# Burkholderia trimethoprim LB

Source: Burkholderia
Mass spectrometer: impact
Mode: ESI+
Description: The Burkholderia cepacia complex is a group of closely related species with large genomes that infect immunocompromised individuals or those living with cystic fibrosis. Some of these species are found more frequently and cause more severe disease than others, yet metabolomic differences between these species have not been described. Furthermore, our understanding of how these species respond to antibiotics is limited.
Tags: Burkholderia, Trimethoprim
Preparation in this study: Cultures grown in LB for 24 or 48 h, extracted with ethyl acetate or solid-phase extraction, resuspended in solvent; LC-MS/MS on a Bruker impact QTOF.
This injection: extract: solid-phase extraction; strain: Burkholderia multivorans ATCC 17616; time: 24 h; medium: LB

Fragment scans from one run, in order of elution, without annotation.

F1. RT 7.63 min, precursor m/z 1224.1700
1224.1722	9999
566.3298	622
245.1149	476
1222.6130	317
1213.1831	304
1213.6809	269
567.3307	241
1212.6731	224
1102.1147	202
827.4282	192
1101.6135	165
453.2443	150
1102.6217	148

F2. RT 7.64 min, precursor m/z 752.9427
360.1927	9999
263.1389	3010
752.9431	2142
361.1956	1936
70.0642	1268
229.1550	1232
751.4187	1086
245.1137	792
183.1491	623
211.1441	602
244.1292	531
673.0261	494
86.0957	385

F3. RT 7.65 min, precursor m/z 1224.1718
1224.1722	9999
566.3315	781
1222.6141	500
245.1131	415
1213.1776	349
1212.6749	235
1102.1176	233
827.4301	211
567.3327	198
1213.6801	174
583.3240	146
828.4291	138
538.3339	106
373.1740	104

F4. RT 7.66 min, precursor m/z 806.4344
245.1140	9999
230.1141	8461
806.4312	2837
215.1393	1997
70.0647	1754
583.3257	1448
566.3314	1077
231.1172	915
799.4693	864
455.2638	845
611.3551	819
246.1162	810
342.1823	635
594.3278	622
337.2237	606
213.0877	598
365.2199	535
197.1287	499
101.0713	496
427.2723	493
169.1333	463
183.1493	460
211.1434	459
296.1974	440
472.2928	431
155.0813	370
86.0960	364
453.2456	355

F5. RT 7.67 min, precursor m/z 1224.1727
1224.1740	9999
1222.6110	1493
566.3318	663
245.1139	534
1213.1790	262
567.3338	244
1213.6846	232
1102.1221	217
1101.6122	200
827.4327	199
453.2460	184
583.3239	127

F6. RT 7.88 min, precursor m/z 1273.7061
1273.7056	9999
344.1815	580
566.3292	513
1262.7150	296
1263.2186	225
926.4962	209
1047.5795	144

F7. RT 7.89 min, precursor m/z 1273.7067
1273.7046	9999
566.3337	536
344.1815	532
1262.7142	295
1263.2195	231
926.5013	210
567.3333	171
1101.6235	143

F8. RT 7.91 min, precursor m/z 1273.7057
1273.7062	9999
344.1818	846
566.3298	691
1263.2167	301
1262.7135	278
567.3355	220
926.4965	192
345.1857	180
927.4971	140
1047.0930	138
855.1279	119
538.3309	103

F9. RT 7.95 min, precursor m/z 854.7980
854.7949	9999
340.1610	1664
453.2452	1605
226.1191	1330
344.1822	1212
70.0646	944
183.1502	917
566.3327	758
101.0711	685
227.1037	655
229.1562	639
211.1421	624
538.3339	594
230.1154	517
86.0966	431

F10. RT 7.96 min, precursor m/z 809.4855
473.2760	9999
809.4819	5478
474.2808	2707
229.1545	2381
70.0646	2046
376.2218	1467
383.2308	1442
245.1134	1017
360.1947	963
342.1826	934
344.1833	753
183.1490	726
217.1336	581
195.1127	452
120.0811	426
211.1453	425
279.1708	410
169.1333	402

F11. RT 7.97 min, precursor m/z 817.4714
230.1137	9999
817.4688	3674
70.0649	1263
231.1168	1247
183.1496	842
211.1443	769
337.2233	550
213.0874	431
229.1542	423
365.2183	402
245.1142	359
594.3281	346
244.1283	336
133.0610	307
86.0963	249

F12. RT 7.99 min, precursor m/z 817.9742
230.1137	9999
817.9702	3391
70.0647	1311
183.1488	956
231.1168	949
211.1441	898
337.2243	724
473.2762	568
213.0869	483
365.2193	463
763.9352	407
594.3267	400
633.4338	299
229.1550	262
86.0967	249
344.1825	235
133.0598	220
116.0703	219
310.2134	213

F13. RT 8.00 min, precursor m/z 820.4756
230.1138	9999
820.4738	3735
817.9696	3149
818.4734	2279
817.4684	2086
70.0647	1478
231.1169	1477
211.1455	1213
183.1493	1106
473.2763	894
818.9744	773
764.4298	723
213.0865	657
337.2231	615
763.9329	554
229.1545	481
365.2205	462
764.9351	436
86.0967	392
344.1823	380
310.2150	348
155.0816	310
212.1499	309
324.2280	300
261.1215	296
232.1176	289
133.0615	280
233.1292	275

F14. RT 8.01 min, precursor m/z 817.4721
230.1138	9999
817.4694	3444
70.0645	1228
231.1168	1061
183.1489	833
211.1450	622
213.0868	507
337.2223	504
594.3248	479
365.2199	398
245.1136	325
229.1555	307
473.2745	296
633.4356	276
763.9341	250
155.0813	225
310.2138	223
133.0602	205
86.0970	202

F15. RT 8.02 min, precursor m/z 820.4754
230.1137	9999
820.4743	4860
817.9719	3220
817.4653	1966
818.4738	1935
70.0643	1793
183.1489	1428
231.1160	1377
211.1435	1368
473.2765	1060
818.9707	989
763.9302	937
764.4388	640
337.2227	627
213.0874	626
229.1558	598
365.2172	484
86.0960	470
594.3228	432
344.1838	380
261.1233	309
310.2128	295

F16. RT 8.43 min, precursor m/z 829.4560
829.4504	9999
155.0817	2915
344.1817	2256
229.1540	1610
310.2121	1425
211.1443	1415
127.0866	1239
183.1489	914
227.1037	738
70.0648	581
217.1316	566

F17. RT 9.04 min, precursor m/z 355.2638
355.2637	9999
107.0860	1197
119.0863	1155
93.0701	1116
145.1013	1094
213.1639	973
147.1183	905
81.0699	851
133.1010	851
95.0859	796
105.0697	789
116.0705	772
158.0921	753
159.1172	671
70.0643	640
157.1016	637
131.0850	607
245.1542	599
199.1485	573
161.1322	490

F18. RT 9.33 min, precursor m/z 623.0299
623.0320	9999
621.4178	8368
540.0065	4180
469.2105	4156

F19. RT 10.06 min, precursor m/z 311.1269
311.1259	9999
142.9389	2829

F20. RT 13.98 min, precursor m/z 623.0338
623.0311	9999
540.0045	7148
393.9728	4077
477.9885	3817
455.9831	3456
331.9533	2987
115.0852	2924

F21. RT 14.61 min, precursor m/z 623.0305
623.0324	9999
540.0062	8737
393.9696	4734
477.9934	4697
475.9967	4356
413.9765	3480

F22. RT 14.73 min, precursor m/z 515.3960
350.2572	9999
231.1424	6249
515.3958	5405
350.7590	4733
223.0490	3672
112.0279	3376
295.1950	2370
131.0011	2293
387.2407	2090
313.2051	1769
331.2170	1182
351.2612	1041
95.0850	1017
240.1483	964
85.1019	612

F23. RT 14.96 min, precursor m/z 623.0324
623.0331	9999
540.0059	7624
477.9878	4315
393.9671	3953
115.0863	3425
455.9907	2887
558.0173	2840
475.9926	2592

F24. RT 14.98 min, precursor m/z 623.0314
623.0312	9999
540.0067	7657
477.9912	3957
393.9704	3326
475.9909	2773
115.0874	2730

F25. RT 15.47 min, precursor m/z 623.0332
623.0314	9999
540.0084	7825
115.0866	5939
477.9920	4466
475.9887	4065
393.9704	3981

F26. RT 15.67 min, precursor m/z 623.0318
540.0054	9999
623.0299	9755
477.9905	4276
115.0862	4224
393.9735	4015

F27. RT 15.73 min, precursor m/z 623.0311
540.0041	9999
623.0306	6781
115.0862	5085
477.9911	4155
393.9709	3811
331.9518	3443

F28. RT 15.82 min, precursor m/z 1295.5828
659.2863	9999
1295.5813	4680
660.2888	3108
977.9341	1869
977.4324	1587
978.4382	876
661.2921	614
637.3052	549
978.9369	488

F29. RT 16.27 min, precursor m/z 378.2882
378.2892	9999
131.0008	4719
323.2245	3230
341.2361	2922
112.0279	2348
341.3059	1983
223.0489	1512
149.0117	1205

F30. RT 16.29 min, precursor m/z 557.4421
378.2889	9999
557.4431	7431
245.1584	7299
378.7915	3872
112.0275	3139
223.0484	2406
323.2263	2191
415.2750	2169
341.2361	1767
254.1630	1327
379.2930	1175
131.0013	878
359.2478	859
85.1005	712
95.0856	419

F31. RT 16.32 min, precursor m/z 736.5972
381.2966	9999
378.2885	2627
382.3001	1858
378.7910	1428
557.4418	1338
557.9438	950
245.1578	346
558.4451	332
379.2907	298
563.5001	236

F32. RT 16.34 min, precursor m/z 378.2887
378.2867	9999
131.0017	5229
323.2259	4101
341.3052	2571
112.0278	2561
223.0472	1911

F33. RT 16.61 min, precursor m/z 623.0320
623.0324	9999
540.0070	6546
477.9883	4968
115.0867	3465
475.9946	3261
331.9563	2946
415.9725	2912
455.9915	2805

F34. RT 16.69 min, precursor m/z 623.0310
623.0345	9999
540.0072	8331
393.9662	4126
477.9884	4101
115.0863	3562

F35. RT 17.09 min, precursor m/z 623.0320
623.0305	9999
540.0033	7901
393.9722	4270
331.9526	3132
413.9769	3007

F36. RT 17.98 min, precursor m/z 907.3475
907.3493	9999
119.0848	117

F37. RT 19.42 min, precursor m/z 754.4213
754.4207	9999
101.0709	3451
164.0089	1329
120.9657	875

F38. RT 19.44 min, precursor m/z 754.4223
101.0712	9999
754.4205	2612
164.0081	1279
119.0870	384

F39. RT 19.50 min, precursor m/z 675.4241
675.4233	9999
119.0854	258

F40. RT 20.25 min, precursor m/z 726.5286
119.0858	9999
726.5275	2866
120.0888	601
135.0804	578
111.0443	576
129.0540	554

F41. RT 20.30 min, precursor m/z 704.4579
704.4575	9999
563.5015	1650
564.5074	666

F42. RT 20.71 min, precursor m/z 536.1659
281.0515	9999
299.0624	6596
147.0657	5278
149.0450	4323
73.0466	3518
282.0516	2680
503.1071	2270
300.0622	1991
221.0847	1435
326.9652	1400
519.1379	1209
536.1641	1190
344.9771	1186
283.0475	1148
415.0366	1099
225.0438	949
167.0549	939
207.0323	938
504.1108	928
223.0635	897
341.0192	774
301.0615	756
239.0950	597
520.1404	577
148.0652	568
265.0205	531
359.0288	501
505.1051	497

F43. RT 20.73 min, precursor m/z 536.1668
281.0510	9999
299.0615	7250
147.0655	5048
149.0448	4370
73.0463	3581
503.1069	3003
282.0512	2602
300.0623	1755
326.9660	1659
519.1371	1632
536.1646	1550
504.1060	1516
221.0844	1371
344.9751	1363
283.0472	1279
415.0357	1229
225.0441	1053
520.1365	943
167.0552	875
301.0610	854
505.1045	783
207.0321	729
223.0640	673
239.0950	661
265.0201	651
341.0180	605
150.0455	600
359.0275	586

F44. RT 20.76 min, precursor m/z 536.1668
281.0509	9999
299.0613	6513
147.0652	5493
149.0448	4489
73.0462	3630
503.1056	2719
282.0511	2291
326.9665	1554
300.0621	1492
221.0844	1435
519.1371	1415
536.1631	1351
504.1067	1203
344.9765	1152
283.0500	994
225.0429	848
301.0605	825
207.0324	808
520.1407	767
505.1060	736
148.0669	729
167.0556	702
415.0361	685
223.0634	680
239.0936	663
265.0208	635
150.0453	527
359.0282	515

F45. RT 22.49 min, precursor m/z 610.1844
73.0460	9999
355.0703	9286
610.1841	7133
221.0844	6977
266.9997	5493
281.0515	4638
147.0652	4472
285.0098	4367
149.0452	3571
299.0625	3486
356.0714	3259
239.0949	3249
400.9846	1748
357.0682	1297
282.0518	1257
286.0118	1252
222.0857	1183
267.9998	1121
418.9948	992
300.0626	886
74.0476	738
207.0319	700
344.9770	688
240.0958	663
268.9971	662
326.9668	655
401.9865	651
225.0450	611

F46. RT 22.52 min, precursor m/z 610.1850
355.0702	9999
73.0461	8896
221.0842	6991
610.1834	6625
266.9989	6191
281.0508	5522
147.0654	4628
285.0103	4401
149.0448	4084
299.0620	3320
356.0710	3191
239.0954	3088
357.0691	1677
400.9849	1640
222.0857	1557
268.0000	1330
282.0511	1266
286.0104	1152
300.0631	950
326.9663	844
74.0480	758
268.9941	751
418.9964	742
240.0952	643
344.9772	632
223.0814	631
148.0657	597
225.0449	580

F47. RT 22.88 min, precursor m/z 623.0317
623.0303	9999
540.0055	9312
477.9891	5429
455.9864	4238
393.9693	3608
413.9727	2566

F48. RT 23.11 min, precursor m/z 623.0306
623.0300	9999
540.0050	8373
477.9850	3825
475.9951	3728
413.9814	3190
393.9708	3068
455.9876	2667
415.9730	2622
331.9546	2566

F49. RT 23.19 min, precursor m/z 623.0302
623.0307	9999
540.0073	6622
393.9718	4342
475.9947	3009
558.0163	2941
477.9875	2427
455.9855	2248

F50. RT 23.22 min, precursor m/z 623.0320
623.0308	9999
540.0079	6336
477.9883	4583
393.9696	3113
558.0148	2439
475.9906	2149
455.9871	2003
269.9371	1947
351.9583	1785

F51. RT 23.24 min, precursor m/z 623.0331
623.0318	9999
540.0057	7380
477.9894	3545
558.0176	3311
455.9876	3125
393.9674	2862
475.9928	2468
413.9760	2450
331.9539	2340
